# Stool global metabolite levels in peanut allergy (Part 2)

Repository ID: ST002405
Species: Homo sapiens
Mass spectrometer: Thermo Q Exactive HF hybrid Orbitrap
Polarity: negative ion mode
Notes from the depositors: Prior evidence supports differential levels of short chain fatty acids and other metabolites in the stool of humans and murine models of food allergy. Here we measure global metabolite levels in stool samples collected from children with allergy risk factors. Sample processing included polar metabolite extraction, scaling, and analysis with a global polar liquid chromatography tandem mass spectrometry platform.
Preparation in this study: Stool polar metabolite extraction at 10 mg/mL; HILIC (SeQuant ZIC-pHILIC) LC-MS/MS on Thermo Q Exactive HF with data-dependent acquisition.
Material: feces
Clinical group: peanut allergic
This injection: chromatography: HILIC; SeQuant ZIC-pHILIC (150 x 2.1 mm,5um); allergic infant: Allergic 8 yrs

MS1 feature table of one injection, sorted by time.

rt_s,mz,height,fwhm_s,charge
584,361.0928,1.1e5,15,1
584,121.0287,9.9e4,20,-
584,224.0672,8.9e4,11,-
584,180.0423,5.8e4,11,-
584,132.0659,5.7e4,11,-
584,165.5690,5.7e4,11,-
584,340.1037,5.5e4,15,-
584,217.0462,5.0e4,15,-
584,162.0769,4.5e4,9,-
584,114.9355,4.5e4,13,-
585,345.0687,2.9e5,12,1
585,335.0496,2.7e5,11,-
585,240.0359,1.5e5,16,-
585,327.0930,9.6e4,17,-
585,201.0512,8.3e4,12,-
585,274.0932,5.9e4,12,-
585,397.9871,5.7e4,13,-
585,129.0549,5.6e4,30,-
585,242.1145,5.5e4,6,-
585,99.0077,4.6e4,8,-
585,168.0175,4.4e4,9,-
586,363.0742,1.4e5,9,-
586,334.0827,1.0e5,14,-
586,115.0393,8.7e4,17,-
586,128.0346,6.6e4,20,-
586,233.1027,6.2e4,18,-
586,167.0597,5.9e4,11,-
586,442.1567,4.9e4,9,-
586,83.0127,4.9e4,25,-
588,72.9920,2.6e5,22,-
588,306.1195,1.8e5,16,-
588,388.1109,1.5e5,12,-
588,91.0390,8.6e4,11,-
588,158.0818,7.2e4,14,-
588,199.0220,7.2e4,16,-
588,165.0550,5.8e4,32,-
588,163.0607,5.5e4,10,-
588,125.0350,5.2e4,11,-
588,122.0239,4.7e4,16,-
590,243.0984,3.0e5,18,1
590,195.0505,2.1e5,29,-
590,111.0191,1.4e5,73,-
590,441.1723,1.2e5,35,-
590,276.1090,7.6e4,20,-
590,244.0824,7.4e4,13,-
590,131.0900,7.4e4,16,-
590,343.0879,7.3e4,11,-
590,171.0658,6.0e4,9,-
590,414.1249,5.5e4,12,-
590,178.0537,5.4e4,20,-
590,286.1884,4.5e4,17,-
590,428.1406,4.5e4,26,-
591,236.0773,2.2e5,18,-
591,142.0503,1.8e5,26,-
591,221.0452,1.6e5,14,1
591,158.0453,1.3e5,14,-
591,90.0266,1.0e5,41,-
591,387.2246,7.4e4,22,-
591,289.0389,6.5e4,25,-
591,103.9980,6.3e4,22,-
591,140.0346,5.9e4,14,-
591,387.1146,5.1e4,12,-
591,97.0282,4.9e4,23,-
593,116.9277,9.1e4,18,-
593,91.0387,8.7e4,9,-
593,96.9764,5.4e4,32,-
593,121.0397,4.9e4,19,-
595,121.0286,1.1e5,13,-
595,237.0403,9.6e4,14,-
595,369.1034,6.9e4,13,-
595,202.0822,5.0e4,6,-
595,157.0500,4.5e4,13,-
596,284.0817,2.2e5,44,-
596,163.0243,2.1e5,17,-
596,299.0981,2.0e5,14,-
596,370.1352,1.6e5,9,-
596,258.1823,1.5e5,22,-
596,241.1080,1.4e5,13,-
596,239.0558,9.6e4,14,-
596,365.0896,8.7e4,21,-
596,89.0389,7.7e4,30,-
596,150.0484,5.7e4,37,-
596,409.1455,5.5e4,14,-
596,277.1038,5.2e4,16,-
596,363.1404,5.0e4,15,-
596,132.5345,5.0e4,6,-
596,276.1202,4.9e4,16,-
596,92.0206,4.4e4,43,-
597,371.1194,2.8e5,9,1
597,209.0453,2.7e5,14,1
597,357.1037,2.6e5,14,1
597,206.1030,2.5e5,14,1
597,381.1515,2.4e5,9,1
597,212.0408,2.3e5,55,-
597,166.0537,1.9e5,30,-
597,366.1518,1.6e5,11,-
597,373.2093,1.5e5,27,1
597,341.1085,1.5e5,13,-
597,143.0707,1.2e5,57,-
597,511.1777,1.1e5,33,-
597,201.0765,1.1e5,11,-
597,258.0982,1.1e5,13,-
597,277.0862,9.2e4,15,-
597,292.1038,9.2e4,15,-
597,158.1182,8.7e4,14,-
597,346.1619,8.2e4,17,-
597,123.0437,7.8e4,11,-
597,203.0921,6.6e4,14,-
597,273.1090,6.3e4,22,-
597,403.1034,5.9e4,14,-
597,159.0657,5.8e4,11,-
597,325.1021,5.4e4,13,-
597,201.0403,4.8e4,11,-
597,221.0487,4.6e4,11,-
599,385.1287,1.9e5,9,-
599,266.0784,1.7e5,15,-
599,224.0562,1.5e5,13,-
599,165.0012,7.8e4,30,-
599,267.0718,7.4e4,19,-
599,329.1088,7.1e4,11,-
599,340.1248,6.9e4,10,-
599,191.0075,6.3e4,14,-
599,314.0917,5.5e4,10,-
599,228.0626,4.9e4,14,-
599,99.0442,4.6e4,11,-
599,249.0615,4.6e4,24,-
601,344.1023,1.3e5,10,-
601,325.1250,1.1e5,10,-
601,144.1023,9.3e4,13,-
601,89.0384,8.7e4,51,-
601,153.0164,6.6e4,9,-
601,174.9855,6.2e4,45,-
601,125.0349,5.8e4,15,-
602,337.0948,3.1e5,17,1
602,123.0444,1.5e5,16,-
602,123.9012,1.2e5,13,-
602,202.0827,1.2e5,17,-
602,188.0923,1.0e5,13,-
602,128.0711,8.0e4,19,-
602,302.0882,7.3e4,14,-
602,359.1194,6.6e4,17,-
602,132.5347,6.4e4,11,-
602,336.0983,6.0e4,17,-
602,131.0900,6.0e4,32,-
602,166.0338,5.6e4,11,-
602,125.8996,5.1e4,18,-
602,239.0769,4.7e4,10,-
602,172.1014,4.5e4,11,-
604,367.1050,2.4e5,16,1
604,305.1230,1.5e5,14,-
604,121.0287,1.3e5,14,-
604,174.0767,1.2e5,22,-
604,302.0068,1.1e5,12,-
604,91.0390,8.8e4,14,-
604,194.0429,7.9e4,14,-
604,103.9981,6.6e4,16,-
604,171.1387,6.6e4,37,-
604,171.0658,6.2e4,17,-
604,255.9848,5.6e4,12,-
604,366.1086,5.0e4,12,-
605,300.0089,8.4e4,14,-
605,185.0122,6.8e4,11,-
605,204.1236,5.8e4,19,-
605,98.0238,4.5e4,50,-
607,94.0288,1.6e5,11,-
607,143.1071,1.3e5,32,-
607,258.9822,1.3e5,15,-
607,290.1244,9.2e4,16,-
607,341.0933,7.7e4,14,-
607,90.0268,6.6e4,29,-
607,225.0876,6.5e4,12,-
607,253.0718,6.1e4,12,-
607,95.9791,5.5e4,33,-
607,256.1326,4.9e4,14,-
607,176.0713,4.8e4,18,-
607,254.0667,4.7e4,17,-
607,186.0402,4.7e4,16,-
607,129.0550,4.6e4,21,-
609,134.8939,3.0e5,16,-
609,246.1092,1.6e5,13,-
609,280.1038,1.4e5,23,-
609,260.9802,1.3e5,13,-
609,456.1359,1.2e5,20,1
609,289.0707,1.1e5,18,-
609,246.0438,1.1e5,14,1
609,353.0893,1.1e5,14,-
609,345.1038,1.1e5,19,-
609,136.8909,8.0e4,19,-
609,153.0163,8.0e4,14,-
609,202.0540,6.2e4,12,-
609,197.0450,6.1e4,19,-
609,117.0743,5.2e4,9,-
609,149.0602,4.7e4,44,-
610,232.0937,1.3e5,30,1
610,189.0399,9.7e4,17,-
610,213.0168,8.7e4,17,-
610,78.9178,6.7e4,10,-
610,80.9156,5.9e4,15,-
610,135.0445,4.8e4,15,-
611,94.0288,1.1e5,15,-
611,101.0598,1.1e5,36,-
611,201.0166,9.4e4,9,-
611,96.9519,9.3e4,8,-
611,235.1125,9.2e4,16,-
611,96.9864,9.0e4,12,-
611,350.1454,8.3e4,14,-
611,173.9958,6.4e4,14,-
611,167.0442,4.4e4,8,-
613,246.0981,1.1e5,28,-
613,415.1093,1.1e5,12,-
613,154.0139,7.4e4,13,-
613,92.0206,4.8e4,13,-
613,279.0719,4.5e4,54,-
613,289.1039,4.5e4,16,-
613,117.0742,4.4e4,14,-
613,98.9834,4.3e4,11,-
614,102.0550,2.6e5,12,-
614,259.0933,1.2e5,15,-
614,271.0228,1.2e5,9,-
614,323.0790,8.4e4,23,-
614,215.0912,8.4e4,17,-
614,471.0991,7.7e4,10,-
614,317.0644,7.2e4,14,-
614,287.0543,6.5e4,16,-
614,242.0666,5.1e4,16,-
614,98.9478,5.0e4,14,-
614,165.0551,4.8e4,10,-
614,307.1143,4.4e4,16,-
615,236.0772,2.7e5,15,1
615,201.0170,7.6e4,11,-
615,306.1305,5.7e4,18,-
615,252.0546,5.5e4,25,-
615,184.9759,5.4e4,20,-
617,161.0562,2.5e5,18,-
617,244.1664,1.5e5,15,-
617,321.0824,1.0e5,18,-
617,132.8671,9.5e4,21,-
617,134.8642,7.9e4,14,-
617,257.8190,6.0e4,7,-
617,313.1401,5.4e4,14,-
617,197.0457,4.6e4,7,-
617,255.8221,4.5e4,11,-
618,137.0238,7.2e4,7,-
618,115.0756,7.0e4,38,-
618,201.1238,6.2e4,15,-
618,286.1156,6.2e4,14,-
619,246.0465,5.0e4,15,-
619,155.0344,4.9e4,16,-
619,165.0551,4.5e4,20,-
621,347.0748,9.8e4,16,-
621,167.0345,6.7e4,12,-
621,168.8356,4.5e4,12,-
622,247.0402,2.8e5,16,1
622,217.0480,1.1e5,16,-
622,122.0526,6.4e4,10,-
622,103.9980,6.1e4,15,-
622,129.0550,6.0e4,15,-
622,229.0712,5.7e4,14,-
622,128.0346,4.5e4,23,-
624,246.0617,2.3e5,15,-
624,232.0824,1.1e5,24,-
624,146.0453,9.1e4,13,-
624,170.8327,6.4e4,18,-
624,445.1196,5.6e4,17,-
624,332.1464,5.5e4,21,-
624,337.1252,5.2e4,23,-
624,513.1460,4.8e4,42,1
624,193.0501,4.6e4,15,-
624,171.1386,4.6e4,14,-
625,123.9013,1.2e5,38,-
625,95.9792,6.2e4,24,-
626,196.0249,9.8e4,13,-
626,89.0387,5.6e4,7,-
626,308.1958,4.9e4,14,-
628,115.0028,1.9e5,18,-
628,91.0390,1.0e5,37,-
628,187.1080,4.7e4,8,-
629,214.0718,2.7e5,14,1
629,243.0178,2.2e5,16,1
629,166.0537,1.5e5,37,-
629,174.0768,1.4e5,14,-
629,245.0777,1.1e5,14,1
629,330.0807,1.1e5,14,-
629,170.0818,9.8e4,13,-
629,255.0546,7.8e4,13,-
629,209.0451,6.0e4,12,-
629,237.0438,5.7e4,14,-
629,94.0290,4.6e4,12,-
629,219.0504,4.4e4,25,-
629,617.2048,4.3e4,9,-
630,93.0335,3.0e5,42,1
630,181.0713,2.3e5,19,-
630,260.0774,7.4e4,20,-
630,213.0071,6.7e4,10,-
630,125.8984,5.4e4,12,-
630,285.1092,4.4e4,16,-
632,74.9926,5.8e4,26,-
633,191.0669,1.6e5,25,1
633,364.0491,1.0e5,16,1
633,385.1464,7.0e4,14,-
633,95.9791,5.3e4,20,-
634,88.0394,2.7e5,13,-
634,159.0658,1.9e5,13,-
635,101.0598,1.0e5,13,-
637,90.9703,2.5e5,33,-
639,375.1141,2.4e5,11,1
639,118.0501,1.1e5,4,-
639,201.0764,1.0e5,16,-
639,224.0924,8.6e4,16,-
639,268.0827,7.4e4,18,-
639,129.0549,6.4e4,20,-
641,115.0756,7.9e4,19,-
642,100.0395,7.2e4,15,-
642,318.1305,4.6e4,39,-
644,145.0501,2.5e5,11,-
644,165.0787,2.2e5,12,-
644,397.1153,8.5e4,17,-
644,149.0601,4.6e4,22,-
644,102.0552,4.3e4,18,-
646,201.0402,2.9e5,12,1
646,230.0125,2.1e5,15,1
646,211.0832,1.6e5,19,-
646,257.1143,8.9e4,16,-
646,147.0293,7.8e4,15,-
646,352.0930,7.6e4,17,-
646,339.0933,7.5e4,23,-
646,159.0657,6.2e4,6,-
646,327.0932,4.6e4,31,-
647,165.0777,2.4e5,15,-
647,207.0328,1.4e5,21,-
647,153.0179,1.2e5,12,-
647,125.0234,7.6e4,16,-
647,239.0770,6.0e4,25,-
647,308.1347,5.6e4,11,-
647,355.1356,5.4e4,15,-
647,324.1299,5.3e4,11,-
647,358.0554,5.1e4,12,-
649,218.0778,1.7e5,15,-
649,250.0929,1.6e5,19,-
649,165.0005,1.2e5,19,-
649,171.1385,9.5e4,40,-
649,148.0431,7.8e4,14,-
649,155.0706,6.4e4,13,-
649,275.1250,6.4e4,18,-
649,83.0126,5.8e4,9,-
649,464.1884,5.7e4,9,-
649,409.1459,4.7e4,8,-
649,285.1132,4.6e4,14,-
649,74.9926,4.6e4,13,-
649,103.0391,4.4e4,22,-
649,232.0947,4.3e4,9,-
650,229.0827,2.8e5,50,-
650,189.0763,2.4e5,15,1
650,217.0714,2.0e5,17,-
650,244.1663,2.0e5,15,-
650,248.1137,1.7e5,15,-
650,90.0266,1.4e5,15,-
650,256.0496,1.3e5,27,-
650,143.1071,1.3e5,38,-
650,328.1247,9.5e4,11,-
650,281.0875,9.3e4,21,-
650,320.0965,9.0e4,15,-
650,234.0979,8.8e4,12,-
650,205.0710,7.8e4,15,-
650,385.0923,6.8e4,15,-
650,281.0272,6.0e4,13,-
650,330.1305,5.9e4,8,-
650,213.0876,4.7e4,9,-
650,369.0284,4.7e4,14,-
650,101.0050,4.6e4,21,-
650,238.0830,4.5e4,14,-
652,118.0264,2.9e5,6,-
652,262.0567,2.5e5,21,-
652,220.0822,1.7e5,19,-
652,209.0563,1.5e5,13,-
652,298.0209,1.4e5,10,-
652,424.2299,1.3e5,15,-
652,262.0932,1.3e5,23,-
652,200.0562,1.1e5,18,-
652,114.0263,1.0e5,7,-
652,386.1303,9.1e4,21,-
652,129.0550,8.8e4,14,-
652,222.0979,8.8e4,14,-
652,319.1148,8.7e4,13,-
652,306.1002,8.5e4,15,-
652,178.0715,7.2e4,23,-
652,131.0453,6.7e4,9,-
652,158.9863,6.6e4,10,-
652,114.9354,6.5e4,7,-
652,305.0880,5.8e4,16,-
652,509.1660,5.8e4,12,-
652,200.0532,5.6e4,13,-
652,103.9980,5.2e4,30,-
652,102.0268,5.1e4,18,-
652,225.0132,4.5e4,7,-
653,329.1029,2.8e5,16,1
653,89.0383,1.4e5,16,-
653,89.0077,9.7e4,11,-
653,101.0598,9.2e4,21,-
653,146.0453,9.1e4,10,-
